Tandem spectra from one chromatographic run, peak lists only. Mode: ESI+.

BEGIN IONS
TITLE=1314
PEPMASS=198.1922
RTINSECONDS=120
41.037 50
43.019 50
55.060 50
58.067 50
83.062 50
84.086 100
86.061 50
94.030 50
95.040 50
97.059 50
97.987 50
98.982 100
107.051 100
108.052 50
110.061 50
111.013 50
112.041 50
116.992 50
END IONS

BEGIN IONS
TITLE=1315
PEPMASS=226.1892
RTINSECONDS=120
41.039 15
44.015 23
55.056 62
57.071 64
67.058 46
69.073 100
79.056 31
81.076 71
83.090 48
91.056 23
93.072 39
95.086 99
97.069 23
105.074 23
107.087 39
121.103 44
131.091 23
163.153 23
END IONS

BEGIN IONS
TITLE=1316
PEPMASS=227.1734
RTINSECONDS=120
41.038 67
43.060 33
55.056 100
56.061 33
67.054 33
68.054 33
69.074 67
70.068 67
81.071 67
83.086 100
84.091 67
91.056 67
93.072 100
95.088 67
96.091 67
123.084 67
131.094 67
181.102 67
END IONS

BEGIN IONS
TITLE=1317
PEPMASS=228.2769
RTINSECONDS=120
41.043 50
43.059 25
52.081 25
57.074 50
60.086 50
67.056 25
69.070 50
70.069 50
84.091 25
85.032 25
86.018 25
87.060 25
91.067 50
95.058 25
98.064 25
100.094 25
143.065 100
153.104 50
END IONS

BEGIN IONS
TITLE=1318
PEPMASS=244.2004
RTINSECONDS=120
43.055 26
55.055 67
57.071 64
67.058 24
69.072 73
71.087 24
79.056 30
81.073 70
83.087 100
93.070 38
95.088 77
97.103 54
107.089 58
111.083 23
114.098 23
121.106 42
163.160 24
180.180 70
END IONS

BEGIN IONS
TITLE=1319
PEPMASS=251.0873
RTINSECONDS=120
55.055 9
57.034 4
59.049 9
67.020 7
81.072 7
83.087 11
93.074 4
95.085 7
97.102 4
107.090 7
109.105 4
110.100 4
114.098 4
121.104 4
131.083 4
137.051 100
196.980 12
223.983 16
END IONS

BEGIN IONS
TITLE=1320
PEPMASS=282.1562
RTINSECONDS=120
53.067 25
67.058 25
74.918 25
83.090 25
97.064 25
99.091 25
110.101 25
134.097 25
136.069 100
137.053 50
149.021 25
150.028 25
151.031 50
152.064 25
168.970 25
170.069 25
180.125 25
223.986 50
END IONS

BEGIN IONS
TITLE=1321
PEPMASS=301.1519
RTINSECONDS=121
54.072 33
82.067 33
83.898 33
94.917 33
97.078 33
130.069 100
136.064 100
148.849 33
150.057 33
153.072 33
176.855 33
191.179 33
197.074 33
222.076 67
222.799 33
256.068 33
274.105 33
275.841 33
END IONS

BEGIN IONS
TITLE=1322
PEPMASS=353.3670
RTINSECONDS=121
64.915 15
123.086 15
127.827 15
160.050 44
161.043 15
162.137 30
166.948 15
177.088 30
214.818 15
219.068 13
220.147 13
222.076 15
225.925 13
246.723 15
249.090 15
308.205 15
336.145 15
353.366 100
END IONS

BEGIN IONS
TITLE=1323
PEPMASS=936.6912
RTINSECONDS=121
106.924 6
113.109 6
161.052 6
181.874 6
184.076 24
243.129 6
295.325 6
353.361 6
392.212 6
405.847 6
461.362 6
473.226 6
513.046 6
568.947 6
649.121 6
755.503 6
769.902 6
936.696 100
END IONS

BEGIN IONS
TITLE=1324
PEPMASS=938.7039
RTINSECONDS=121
41.050 5
73.980 5
156.081 5
182.056 5
184.079 24
302.982 5
326.326 5
403.831 5
503.314 5
503.970 5
575.742 5
618.875 5
656.651 5
676.980 5
697.973 5
700.514 5
936.688 28
938.715 100
END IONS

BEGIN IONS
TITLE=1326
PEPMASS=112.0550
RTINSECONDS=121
41.009 6
42.041 7
52.020 22
54.035 7
55.033 7
56.041 7
57.051 7
67.032 22
68.015 22
69.045 15
71.027 7
81.046 7
82.053 30
83.060 37
84.065 22
94.044 22
95.027 100
112.052 22
END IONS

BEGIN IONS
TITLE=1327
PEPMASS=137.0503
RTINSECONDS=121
43.956 7
55.031 13
56.022 7
65.016 7
67.029 7
68.037 7
77.041 7
78.032 7
82.041 13
83.058 7
92.027 13
93.030 20
94.067 33
95.048 13
96.063 7
119.044 13
120.041 100
122.087 13
END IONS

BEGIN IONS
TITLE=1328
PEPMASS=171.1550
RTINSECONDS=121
55.055 10
58.066 100
59.051 12
67.054 7
70.067 5
72.047 5
77.041 5
79.055 7
80.050 7
81.062 7
83.088 5
94.067 5
95.085 5
96.081 10
97.089 5
108.049 5
122.102 10
143.065 7
END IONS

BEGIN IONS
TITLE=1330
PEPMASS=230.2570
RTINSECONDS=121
41.038 75
43.055 75
44.050 75
45.045 25
55.056 25
57.069 75
58.067 75
62.061 50
71.089 50
84.083 25
92.045 25
119.064 50
120.049 25
140.083 25
154.170 25
157.131 25
195.087 50
230.254 100
END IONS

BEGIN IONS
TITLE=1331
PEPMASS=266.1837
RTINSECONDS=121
45.035 2
59.048 2
71.013 2
73.032 2
78.986 2
87.049 2
97.066 2
100.077 8
103.041 4
115.075 2
119.036 6
120.080 2
122.064 2
128.081 4
131.036 2
136.065 100
137.066 2
142.883 2
END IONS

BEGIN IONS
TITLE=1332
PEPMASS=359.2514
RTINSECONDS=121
53.969 7
69.074 7
74.009 7
81.074 7
86.008 13
87.028 7
93.070 7
97.015 13
107.089 20
136.067 37
137.047 13
207.040 13
238.225 100
271.102 13
279.201 13
296.214 44
314.231 20
342.217 20
END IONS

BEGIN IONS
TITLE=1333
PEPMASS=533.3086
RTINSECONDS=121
55.020 17
56.960 8
81.069 8
106.998 8
115.026 8
121.103 8
143.009 8
177.004 8
195.012 25
238.228 17
329.227 17
329.732 8
339.301 17
341.103 8
361.290 25
379.292 17
441.250 17
533.303 100
END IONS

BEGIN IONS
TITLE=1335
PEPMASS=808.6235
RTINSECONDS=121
98.989 1
184.077 45
185.086 1
262.062 1
522.376 1
650.485 1
667.546 1
749.546 1
790.577 1
806.131 1
808.623 100
END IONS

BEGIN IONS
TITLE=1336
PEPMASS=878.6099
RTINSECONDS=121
184.075 20
623.533 2
749.515 3
780.588 3
808.619 100
860.598 2
END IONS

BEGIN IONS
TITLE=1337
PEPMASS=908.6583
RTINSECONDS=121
150.898 1
184.083 31
186.062 1
262.069 1
339.301 1
340.763 1
361.737 1
427.312 1
457.209 1
488.324 1
496.363 1
514.275 1
594.674 1
604.492 1
688.330 1
725.494 1
878.600 8
908.663 100
END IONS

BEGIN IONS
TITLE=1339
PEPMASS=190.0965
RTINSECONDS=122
43.913 10
44.052 11
58.996 100
61.012 11
67.058 23
69.077 11
75.994 10
81.063 11
86.090 11
86.996 23
88.025 11
98.054 11
101.048 11
115.024 11
116.054 11
136.047 11
145.080 23
147.059 11
END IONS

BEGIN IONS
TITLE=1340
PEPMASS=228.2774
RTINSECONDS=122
41.039 33
43.048 33
55.057 67
57.072 33
58.995 33
60.082 100
67.054 33
70.064 67
71.068 33
83.090 33
84.043 33
86.058 33
95.089 33
117.057 67
119.090 67
143.068 67
144.075 67
228.275 100
END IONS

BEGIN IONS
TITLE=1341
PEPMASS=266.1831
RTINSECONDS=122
44.047 2
45.035 5
47.014 2
51.015 2
56.958 2
57.074 2
58.065 2
59.050 3
73.034 2
87.046 3
101.062 3
103.042 5
119.039 5
128.075 3
131.037 3
136.065 100
148.068 5
223.973 3
END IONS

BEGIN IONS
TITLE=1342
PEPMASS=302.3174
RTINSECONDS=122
42.035 31
47.042 16
55.056 62
57.072 47
59.062 16
60.047 47
67.055 31
69.071 31
74.007 16
75.047 31
81.070 31
83.088 16
95.090 31
136.069 100
240.280 47
254.298 31
266.269 31
284.301 31
END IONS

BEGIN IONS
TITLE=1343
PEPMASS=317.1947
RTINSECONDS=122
44.049 14
60.044 14
61.037 14
72.076 14
74.062 29
83.087 14
86.099 57
95.096 14
104.075 43
115.089 72
119.088 29
121.109 14
143.091 43
147.081 100
164.075 29
175.111 29
179.072 29
257.110 29
END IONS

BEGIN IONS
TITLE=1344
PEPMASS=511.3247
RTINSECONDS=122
41.967 2
55.894 2
67.056 2
71.089 4
95.089 4
97.105 5
98.985 4
107.086 2
118.891 2
121.106 2
135.095 2
147.078 2
155.012 5
211.045 4
265.252 4
339.298 100
412.376 4
475.300 4
END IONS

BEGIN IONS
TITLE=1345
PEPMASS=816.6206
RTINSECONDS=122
113.069 7
133.974 7
177.839 7
184.075 55
185.082 14
226.275 7
266.040 7
270.774 7
282.770 7
309.991 7
318.712 7
334.822 7
339.301 63
357.927 7
675.533 14
780.580 21
798.575 14
816.623 100
END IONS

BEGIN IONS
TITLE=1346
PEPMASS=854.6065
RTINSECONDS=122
89.966 1
101.985 1
173.025 1
184.079 48
186.083 1
211.227 1
262.053 1
351.079 1
380.193 1
383.048 1
400.826 1
431.205 1
671.521 2
735.880 2
795.524 4
816.635 4
852.003 2
854.605 100
END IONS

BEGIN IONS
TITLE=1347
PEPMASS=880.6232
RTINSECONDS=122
166.038 3
184.074 38
186.075 3
194.226 3
218.066 3
222.054 3
233.750 3
236.024 3
253.105 3
281.264 3
287.001 3
296.836 3
318.940 3
332.973 3
795.604 6
847.823 6
854.618 82
880.613 100
END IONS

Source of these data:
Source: Homo sapiens
MS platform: ABI Sciex 6600 TripleTOF
Genotype: YEATS5 knockdown
Material: breast cancer cells
Strain: MCF-7
Sample: chromatography: Reversed phase; ACQUITY UPLC BEH Amide (100 x 2.1mm,1.7um); sample source: MCF-7 cell
Data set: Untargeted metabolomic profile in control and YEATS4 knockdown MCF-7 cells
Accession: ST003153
